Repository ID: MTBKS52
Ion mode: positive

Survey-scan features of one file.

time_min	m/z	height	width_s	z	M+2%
16.52	622.633	3.7e1	5	-	-
16.52	590.578	3.3e1	8	-	-
16.53	552.554	3.6e1	4	-	-
16.53	618.607	3.4e1	13	1	-
16.53	560.510	2.5e1	4	-	-
16.53	339.348	1.5e1	4	-	-
16.54	582.598	3.2e1	6	-	-
16.54	143.961	2.4e1	8	-	-
16.54	645.623	2.2e1	4	-	-
16.54	627.562	1.3e1	4	-	-
16.54	700.678	1.2e1	4	-	-
16.55	616.570	2.6e1	5	-	-
16.55	579.565	2.3e1	7	-	-
16.55	522.499	2.1e1	6	-	-
16.56	568.582	3.1e1	7	-	-
16.56	100.512	1.9e1	6	-	-
16.56	724.719	1.4e1	6	-	-
16.56	561.517	1.4e1	7	-	-
16.56	730.743	1.2e1	5	-	-
16.56	499.496	8.1e0	3	-	-
16.56	492.460	8.1e0	7	-	-
16.57	604.586	2.8e1	4	-	-
16.57	654.644	1.7e1	5	-	-
16.57	482.477	1.4e1	5	-	-
16.57	245.885	8.1e0	3	-	-
16.57	731.698	7.1e0	5	-	-
16.57	550.541	2.8e1	7	-	-
16.57	648.661	2.3e1	3	-	-
16.57	659.638	1.8e1	5	-	-
16.57	520.494	1.7e1	7	-	-
16.57	663.667	1.4e1	5	-	-
16.57	105.956	1.1e1	11	-	-
16.58	564.560	2.7e1	5	-	-
16.58	565.548	2.1e1	3	-	-
16.58	586.539	1.6e1	7	-	-
16.58	551.551	1.3e1	3	-	-
16.58	695.639	1.1e1	5	-	-
16.58	142.098	1.0e1	4	-	-
16.58	113.019	6.1e0	5	-	-
16.59	170.102	1.4e1	5	-	-
16.59	517.445	5.1e0	5	-	-
16.60	579.577	2.9e1	3	-	-
16.60	610.204	2.2e1	6	-	-
16.60	525.509	1.9e1	5	-	-
16.60	229.148	1.8e1	4	-	-
16.60	141.993	8.1e0	3	-	-
16.61	576.549	3.3e1	6	-	-
16.61	250.185	1.6e1	6	-	-
16.62	577.545	2.2e1	6	-	-
16.62	700.652	2.4e1	5	-	-
16.62	635.630	2.2e1	4	-	-
16.62	217.112	2.1e1	5	-	-
16.62	617.589	2.0e1	3	-	-
16.62	674.654	2.0e1	4	-	-
16.62	535.508	1.9e1	8	-	-
16.62	708.723	1.3e1	5	-	-
16.62	555.588	1.0e1	6	-	-
16.63	632.617	3.1e1	9	-	-
16.63	537.528	1.0e1	5	-	-
16.64	524.516	2.8e1	8	-	-
16.64	602.578	2.7e1	6	-	-
16.64	630.596	2.7e1	7	-	-
16.64	646.636	2.4e1	7	-	-
16.64	536.511	1.9e1	5	-	-
16.64	129.990	9.9e0	6	-	-
16.65	261.154	2.3e1	3	-	-
16.65	666.693	1.7e1	5	-	-
16.65	226.963	6.1e0	4	-	-
16.66	167.036	3.8e1	5	-	-
16.66	662.664	2.6e1	4	-	-
16.66	614.553	2.3e1	4	-	-
16.66	589.557	2.0e1	6	-	-
16.66	661.653	1.6e1	5	-	-
16.66	656.608	1.5e1	2	-	-
16.67	146.982	3.1e1	8	-	-
16.68	609.605	2.7e1	4	-	-
16.68	638.660	2.4e1	7	-	-
16.68	532.493	1.1e1	5	-	-
16.68	518.483	1.1e1	4	-	-
16.68	371.329	3.6e1	6	-	-
16.68	648.637	3.6e1	7	-	-
16.68	143.964	1.3e1	5	-	-
16.68	136.024	9.3e0	7	-	-
16.69	633.626	1.9e1	4	-	-
16.69	928.248	7.1e0	4	-	-
16.69	740.719	7.1e0	4	-	-
16.70	577.563	1.8e1	7	-	-
16.70	149.933	1.6e1	3	-	-
16.70	496.469	1.0e1	4	-	-
16.71	632.611	2.8e1	4	-	-
16.71	569.598	1.2e1	4	-	-
16.71	516.449	6.1e0	4	-	-
16.72	564.558	3.2e1	9	-	-
16.72	392.301	3.0e1	3	-	-
16.72	607.590	3.0e1	6	-	-
16.72	604.585	2.7e1	5	-	-
16.72	579.561	2.0e1	6	-	-
16.72	507.459	1.2e1	4	-	-
16.72	619.440	9.2e0	5	-	-
16.72	140.995	8.1e0	6	-	-
16.73	102.130	3.4e1	21	-	-
16.73	273.171	3.3e1	13	-	-
16.73	566.570	3.2e1	6	-	-
16.73	636.647	2.7e1	4	-	-
16.73	436.354	2.0e1	4	-	-
16.73	589.547	1.9e1	4	-	-
16.73	103.959	2.7e1	16	-	-
16.73	648.646	2.5e1	4	-	-
16.73	704.718	1.5e1	5	-	-
16.73	585.505	1.3e1	5	-	-
16.73	100.509	8.1e0	5	-	-
16.74	536.511	2.0e1	3	-	-
16.74	226.960	9.4e0	5	-	-
16.74	229.135	9.1e0	6	-	-
16.75	632.623	2.8e1	12	-	-
16.75	399.322	1.5e1	6	-	-
16.75	443.350	1.4e1	2	-	-
16.75	261.143	1.1e1	5	-	-
16.76	215.127	1.8e1	9	-	-
16.77	592.587	3.6e1	10	-	-
16.77	591.563	2.6e1	4	-	-
16.77	656.623	1.7e1	7	-	-
16.77	184.991	1.5e1	7	-	-
16.77	560.512	1.4e1	3	-	-
16.78	605.584	2.6e1	10	-	-
16.78	645.614	1.8e1	8	-	-
16.78	539.530	1.5e1	4	-	-
16.78	510.518	1.5e1	6	-	-
16.78	712.661	1.2e1	4	-	-
16.78	716.701	1.1e1	7	-	-
16.78	541.555	8.1e0	4	-	-
16.79	149.029	3.6e1	5	-	-
16.79	537.181	3.5e1	5	-	-
16.79	590.553	3.0e1	3	-	-
16.79	644.602	1.9e1	4	-	-
16.79	670.653	1.2e1	6	-	-
16.79	226.958	1.2e1	3	-	-
16.79	635.641	2.7e1	5	-	-
16.79	579.568	2.4e1	3	-	-
16.79	443.330	1.6e1	4	-	-
16.79	584.615	1.5e1	5	-	-
16.79	733.722	1.1e1	4	-	-
16.79	105.958	8.0e0	3	-	-
16.80	620.607	3.6e1	5	-	-
16.80	538.163	3.1e1	3	-	-
16.80	590.575	3.0e1	5	-	-
16.80	550.546	2.8e1	4	-	-
16.80	664.660	2.4e1	5	-	-
16.80	595.598	2.4e1	5	-	-
16.80	541.128	2.0e1	5	-	-
16.80	522.504	1.7e1	4	-	-
16.80	250.182	1.7e1	3	-	-
16.81	111.023	2.2e1	7	-	-
16.81	518.469	8.1e0	4	-	-
16.81	640.674	7.1e0	4	-	-
16.82	636.649	3.6e1	3	-	-
16.82	554.573	2.5e1	7	-	-
16.82	652.646	1.8e1	4	-	-
16.82	487.377	1.7e1	3	-	-
16.82	143.963	9.1e0	4	-	-
16.82	715.213	9.1e0	4	-	-
16.83	622.620	3.7e1	6	-	-
16.83	506.468	1.0e1	6	-	-
16.83	124.089	9.3e0	3	-	-
16.83	691.585	7.1e0	3	-	-
16.84	550.528	3.7e1	6	-	-
16.84	606.594	3.5e1	7	-	-
16.84	604.575	3.2e1	5	-	-
16.84	567.567	1.9e1	3	-	-
16.84	527.446	1.4e1	3	-	-
16.84	509.500	1.3e1	3	-	-
16.84	182.194	3.4e1	9	-	-
16.84	690.685	2.8e1	4	-	-
16.84	603.569	2.3e1	4	-	-
16.84	112.091	1.3e1	6	-	-
16.85	548.528	2.8e1	5	-	-
16.85	536.527	2.4e1	3	-	-
16.85	399.314	2.0e1	4	-	-
16.85	577.549	1.8e1	5	-	-
16.86	596.619	3.6e1	16	-	-
16.86	644.610	2.7e1	4	-	-
16.86	565.561	2.3e1	3	-	-
16.86	616.586	2.2e1	4	-	-
16.86	136.025	1.1e1	5	-	-
16.86	158.965	8.1e0	4	-	-
16.87	524.527	2.2e1	4	-	-
16.87	628.594	2.0e1	3	-	-
16.87	601.542	1.8e1	8	-	-
16.88	582.593	3.8e1	6	1	-
16.88	618.605	3.6e1	15	-	-
16.88	593.603	2.2e1	4	-	-
16.89	634.625	3.4e1	6	-	-
16.89	660.636	2.7e1	8	-	-
16.89	581.567	2.0e1	5	-	-
16.89	702.701	1.7e1	6	-	-
16.89	525.519	1.5e1	5	-	-
16.89	407.344	8.0e0	5	-	-
16.90	571.510	1.9e1	5	-	-
16.90	627.577	1.6e1	3	-	-
16.90	443.332	1.1e1	5	-	-
16.90	257.142	9.1e0	5	-	-
16.90	552.548	3.3e1	7	-	-
16.90	103.959	2.1e1	15	-	-
16.90	522.506	1.9e1	4	-	-
16.90	546.508	1.7e1	4	-	-
16.90	140.999	6.1e0	8	-	-
16.91	594.606	3.8e1	12	-	-
16.91	605.590	3.3e1	6	-	-
16.91	643.602	2.3e1	6	-	-
16.91	600.557	2.0e1	4	-	-
16.92	566.579	3.5e1	10	-	-
16.92	621.613	3.0e1	5	-	-
16.92	588.559	2.5e1	6	-	-
16.92	665.687	1.2e1	7	-	-
16.92	171.148	7.2e0	4	-	-
16.92	503.440	6.5e0	4	-	-
16.93	650.652	3.7e1	4	-	-
16.93	607.597	3.4e1	6	-	-
16.93	565.556	2.4e1	5	-	-
16.93	549.525	1.7e1	4	-	-
16.93	539.543	1.7e1	4	-	-
16.93	717.613	8.1e0	6	-	-
16.94	632.605	2.9e1	5	-	-
16.94	393.307	2.9e1	5	-	-
16.94	742.704	1.1e1	3	-	-
16.94	112.018	8.1e0	13	-	-
16.95	273.172	3.0e1	3	-	-
16.95	672.652	2.0e1	6	-	-
16.95	414.275	2.0e1	6	-	-
16.95	811.676	8.1e0	4	-	-
16.95	528.558	9.1e0	6	-	-
16.95	157.094	8.1e0	5	-	-
16.96	635.638	1.9e1	4	-	-
16.97	553.548	2.2e1	7	-	-
16.97	699.635	1.3e1	4	-	-
16.97	512.531	1.2e1	5	-	-
16.98	374.314	2.2e1	3	-	-
16.98	249.175	2.1e1	4	-	-
16.98	679.606	1.1e1	3	-	-
16.99	678.707	3.1e1	4	-	-
16.99	338.628	3.0e1	4	-	-
16.99	697.676	2.6e1	7	-	-
16.99	392.316	2.2e1	3	-	-
16.99	173.137	1.5e1	3	-	-
16.99	244.192	8.6e0	3	-	-
16.99	682.591	7.1e0	3	-	-
17.00	303.310	2.4e1	4	-	-
17.01	593.571	2.6e1	5	-	-
17.01	647.629	1.7e1	6	-	-
17.02	635.627	2.8e1	5	-	-
17.02	540.538	2.6e1	5	-	-
17.03	577.552	3.0e1	7	-	-
17.03	554.563	2.8e1	4	-	-
17.03	522.506	2.6e1	11	-	-
17.03	519.459	1.6e1	4	-	-
17.03	521.478	1.3e1	5	-	-
17.03	496.477	1.1e1	3	-	-
17.03	136.024	8.1e0	4	-	-
17.04	524.519	2.8e1	3	-	-
17.04	158.969	2.2e1	4	-	-
17.04	663.661	2.0e1	6	-	-
17.04	229.148	1.2e1	7	-	-
17.04	514.529	9.1e0	4	-	-
17.05	643.583	2.4e1	7	-	-
17.05	509.485	1.4e1	6	-	-
17.05	197.978	4.3e0	4	-	-
17.06	617.586	3.3e1	8	-	-
17.06	602.571	3.2e1	4	-	-
17.06	574.547	3.1e1	10	-	-
17.06	676.660	2.8e1	3	-	-
17.06	609.612	2.8e1	19	-	-
17.06	536.529	2.6e1	5	-	-
17.06	744.727	1.3e1	2	-	-
17.06	170.094	1.1e1	4	-	-
17.06	590.562	3.7e1	7	1	-
17.06	576.552	3.5e1	7	-	-
17.06	674.648	2.9e1	6	-	-
17.06	672.639	2.5e1	6	-	-
17.06	399.310	2.4e1	6	-	-
17.06	443.343	2.1e1	3	-	-
17.06	575.527	2.1e1	5	-	-
17.07	526.530	3.1e1	4	-	-
17.07	593.596	2.6e1	4	-	-
17.07	686.681	2.6e1	4	-	-
17.07	705.700	2.2e1	4	-	-
17.07	530.483	1.4e1	4	-	-
17.08	694.707	3.4e1	3	-	-
17.08	629.569	2.6e1	4	-	-
17.08	653.570	9.4e0	4	-	-
17.09	550.543	3.4e1	11	-	-
17.09	615.564	3.1e1	8	-	-
17.09	554.581	2.7e1	5	-	-
17.09	511.507	1.6e1	5	-	-
17.10	630.595	3.8e1	6	-	-
17.10	710.542	2.9e1	6	-	-
17.10	675.646	2.5e1	6	-	-
17.10	637.658	2.1e1	7	-	-
17.11	605.584	3.7e1	5	-	-
17.11	624.649	3.5e1	3	-	-
17.11	579.564	2.5e1	7	-	-
17.11	488.401	1.6e1	6	-	-
17.11	136.020	6.1e0	4	-	-
17.11	568.580	3.4e1	7	-	-
17.11	602.556	2.9e1	5	-	-
17.11	628.584	1.9e1	5	-	-
17.12	265.976	2.3e1	4	-	-
17.13	678.688	3.0e1	4	-	-
17.13	539.541	2.3e1	8	-	-
17.14	650.658	3.8e1	4	-	-
17.14	441.309	2.8e1	9	-	-
17.15	649.641	3.0e1	4	-	-
17.15	657.606	2.6e1	5	-	-
17.15	523.506	2.1e1	7	-	-
17.15	572.524	1.7e1	4	-	-
17.16	619.604	3.8e1	7	-	-
17.16	588.549	2.9e1	11	-	-
17.16	698.238	2.5e1	4	-	-
17.16	549.521	2.2e1	11	-	-
17.16	391.296	2.1e1	6	-	-
17.17	659.623	3.5e1	5	-	-
17.17	684.219	3.4e1	4	-	-
17.17	672.648	3.4e1	14	-	-
17.17	616.594	3.4e1	6	-	-
17.17	645.617	3.2e1	3	-	-
17.17	629.561	2.4e1	5	-	-
17.17	406.331	1.9e1	5	-	-
17.17	619.441	1.6e1	10	-	-
17.17	544.495	1.2e1	6	-	-
17.17	124.088	9.1e0	4	-	-
17.17	449.368	8.1e0	5	-	-
17.17	524.522	3.5e1	6	-	-
17.17	567.570	2.9e1	5	-	-
17.17	704.710	2.6e1	4	-	-
17.17	695.711	2.3e1	5	-	-
17.17	542.469	1.1e1	4	-	-
17.17	408.365	1.1e1	5	-	-
17.17	149.935	1.1e1	8	-	-
17.17	486.523	7.1e0	3	-	-
17.18	674.658	3.2e1	5	-	-
17.18	690.682	2.6e1	7	-	-
17.18	304.981	1.3e1	4	-	-
17.18	359.250	1.3e1	4	-	-
17.19	273.170	3.5e1	4	-	-
17.19	647.624	3.2e1	4	-	-
17.19	419.329	2.6e1	10	-	-
17.19	742.709	2.1e1	9	-	-
17.19	533.483	1.5e1	3	-	-
17.19	571.474	1.3e1	5	-	-
17.19	741.688	1.1e1	4	-	-
17.20	554.566	3.6e1	12	-	-
17.20	602.571	3.4e1	7	-	-
17.20	511.498	1.9e1	4	-	-
17.20	112.090	1.7e1	7	-	-
17.20	421.334	1.4e1	5	-	-
17.20	136.022	1.2e1	5	-	-
17.21	548.517	3.5e1	6	-	-
17.21	617.578	3.4e1	3	-	-
17.21	419.321	3.1e1	4	-	-
17.21	682.657	3.0e1	6	-	-
17.21	658.614	3.0e1	5	-	-
17.22	660.639	3.3e1	3	-	-
17.22	702.688	2.6e1	4	-	-
17.22	102.096	1.9e1	5	-	-
17.22	673.673	1.5e1	7	-	-
17.22	600.539	2.6e1	3	-	-
17.22	526.432	2.4e1	5	-	-
17.22	226.957	2.4e1	5	-	-
17.22	215.132	2.0e1	12	-	-
17.22	685.646	1.5e1	3	-	-
17.22	527.435	1.4e1	5	-	-
17.22	124.090	1.1e1	9	-	-
17.23	550.531	3.4e1	4	-	-
17.23	565.544	2.8e1	7	-	-
17.23	601.547	2.6e1	5	-	-
17.23	679.687	2.3e1	5	-	-
17.23	129.994	1.9e1	4	-	-
17.23	544.480	1.4e1	4	-	-
17.24	635.633	3.7e1	5	-	-
17.24	273.175	3.6e1	7	-	-
17.24	616.580	3.4e1	6	-	-
17.24	265.970	2.6e1	7	-	-
17.24	551.539	2.4e1	3	-	-
17.24	509.486	1.7e1	7	-	-
17.24	517.451	1.6e1	4	-	-
17.24	452.413	1.4e1	3	-	-
17.24	513.532	7.0e0	4	-	-
17.25	146.986	3.4e1	7	-	-
17.25	642.602	3.2e1	4	-	-
17.25	573.515	2.6e1	9	-	-
17.25	730.698	2.1e1	10	-	-
17.25	711.653	1.0e1	3	-	-
17.25	147.936	1.0e1	7	-	-
17.26	676.666	2.9e1	5	-	-
17.26	583.585	1.8e1	4	-	-
17.26	157.089	9.1e0	5	-	-
17.27	690.683	3.0e1	3	-	-
17.27	534.509	2.5e1	8	-	-
17.27	546.510	2.4e1	7	-	-
17.27	400.302	1.0e1	5	-	-
17.27	686.427	6.2e0	4	-	-
